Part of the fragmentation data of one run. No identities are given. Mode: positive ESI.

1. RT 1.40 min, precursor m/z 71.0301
69.046 -> I=100; 59.522 -> I=87;
57.058 -> I=82; 71.030 -> I=37;
58.999 -> I=24; 68.527 -> I=23;
60.023 -> I=10; 68.051 -> I=10;
60.521 -> I=8; 56.051 -> I=8;
53.040 -> I=4

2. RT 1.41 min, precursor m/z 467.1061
352.043 -> I=100; 370.054 -> I=76;
334.032 -> I=24; 353.045 -> I=9;
371.056 -> I=7; 333.918 -> I=4;
326.064 -> I=4; 92.043 -> I=4;
354.043 -> I=4; 268.033 -> I=4;
182.080 -> I=4

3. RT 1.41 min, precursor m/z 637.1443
348.072 -> I=100; 330.063 -> I=84;
349.074 -> I=28; 331.063 -> I=24;
350.071 -> I=23; 332.059 -> I=17;
312.050 -> I=16; 179.049 -> I=11;
290.082 -> I=9; 313.050 -> I=7;
308.091 -> I=7; 201.031 -> I=6;
245.042 -> I=5; 162.022 -> I=5;
366.081 -> I=5; 268.060 -> I=4;
273.039 -> I=4; 215.050 -> I=4;
233.060 -> I=4; 304.081 -> I=4;
227.034 -> I=4; 314.049 -> I=4;
286.070 -> I=3

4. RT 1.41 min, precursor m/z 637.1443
348.072 -> I=100; 330.062 -> I=90;
349.074 -> I=58; 350.070 -> I=55;
332.059 -> I=43; 331.063 -> I=42;
179.049 -> I=18; 312.052 -> I=13;
290.082 -> I=12; 313.052 -> I=10;
314.048 -> I=9; 233.060 -> I=8;
308.091 -> I=7; 162.022 -> I=6;
351.072 -> I=6; 201.031 -> I=6;
215.049 -> I=6; 333.062 -> I=6;
245.044 -> I=5; 76.023 -> I=5

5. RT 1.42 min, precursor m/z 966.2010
659.115 -> I=100; 352.044 -> I=86;
370.054 -> I=61; 660.118 -> I=52;
330.073 -> I=37; 530.068 -> I=31;
548.083 -> I=29; 531.067 -> I=21;
496.082 -> I=19; 353.044 -> I=18;
661.114 -> I=7; 371.054 -> I=7;
549.079 -> I=7; 642.102 -> I=6;
641.102 -> I=5; 659.016 -> I=5;
497.083 -> I=5; 92.045 -> I=5;
683.087 -> I=5; 162.023 -> I=4;
179.049 -> I=4; 550.093 -> I=4;
300.249 -> I=4; 108.147 -> I=4;
547.098 -> I=4; 496.657 -> I=3;
92.040 -> I=3; 470.089 -> I=3

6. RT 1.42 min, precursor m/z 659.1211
352.044 -> I=100; 370.054 -> I=71;
330.074 -> I=30; 353.045 -> I=29;
354.040 -> I=22; 371.055 -> I=20;
372.053 -> I=16; 334.033 -> I=13;
532.073 -> I=11; 223.014 -> I=10;
531.070 -> I=10; 513.048 -> I=10;
530.071 -> I=8; 496.082 -> I=7;
335.030 -> I=7; 548.082 -> I=7;
514.045 -> I=7; 498.080 -> I=3;
550.084 -> I=3

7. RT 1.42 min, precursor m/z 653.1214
346.039 -> I=100; 364.049 -> I=26;
347.044 -> I=12; 320.059 -> I=7;
328.028 -> I=6; 312.051 -> I=5;
302.049 -> I=5

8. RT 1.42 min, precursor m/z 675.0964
368.020 -> I=100; 386.031 -> I=29;
546.047 -> I=16; 529.022 -> I=8;
369.023 -> I=8; 675.089 -> I=5;
502.011 -> I=5; 404.030 -> I=5;
548.060 -> I=5; 512.062 -> I=5;
263.045 -> I=4; 370.016 -> I=4;
161.799 -> I=4; 121.853 -> I=3

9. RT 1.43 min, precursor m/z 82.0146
71.030 -> I=100; 58.999 -> I=30;
72.029 -> I=27; 80.035 -> I=21;
77.009 -> I=18; 62.025 -> I=13;
60.022 -> I=12; 82.015 -> I=11;
80.050 -> I=3

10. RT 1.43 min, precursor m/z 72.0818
72.082 -> I=100; 57.058 -> I=25;
55.055 -> I=14; 56.051 -> I=5;
53.040 -> I=4; 59.522 -> I=3;
56.059 -> I=2; 58.062 -> I=1

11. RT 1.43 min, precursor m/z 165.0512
118.080 -> I=100; 142.036 -> I=61;
119.979 -> I=39; 119.019 -> I=34;
78.953 -> I=30; 140.953 -> I=26;
158.963 -> I=25; 121.976 -> I=24;
80.950 -> I=21; 160.960 -> I=17;
120.081 -> I=16; 142.950 -> I=15;
122.942 -> I=12; 124.025 -> I=11;
121.017 -> I=11; 101.009 -> I=11;
137.030 -> I=8; 124.939 -> I=8;
160.046 -> I=7; 143.036 -> I=4;
120.020 -> I=4

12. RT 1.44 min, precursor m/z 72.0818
72.082 -> I=100; 55.055 -> I=42;
57.058 -> I=27; 56.051 -> I=8;
53.040 -> I=4; 56.059 -> I=4;
59.522 -> I=2; 58.062 -> I=2

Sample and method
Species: Homo sapiens
MS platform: Q Exactive
Sample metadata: material: cultured cells
Dataset: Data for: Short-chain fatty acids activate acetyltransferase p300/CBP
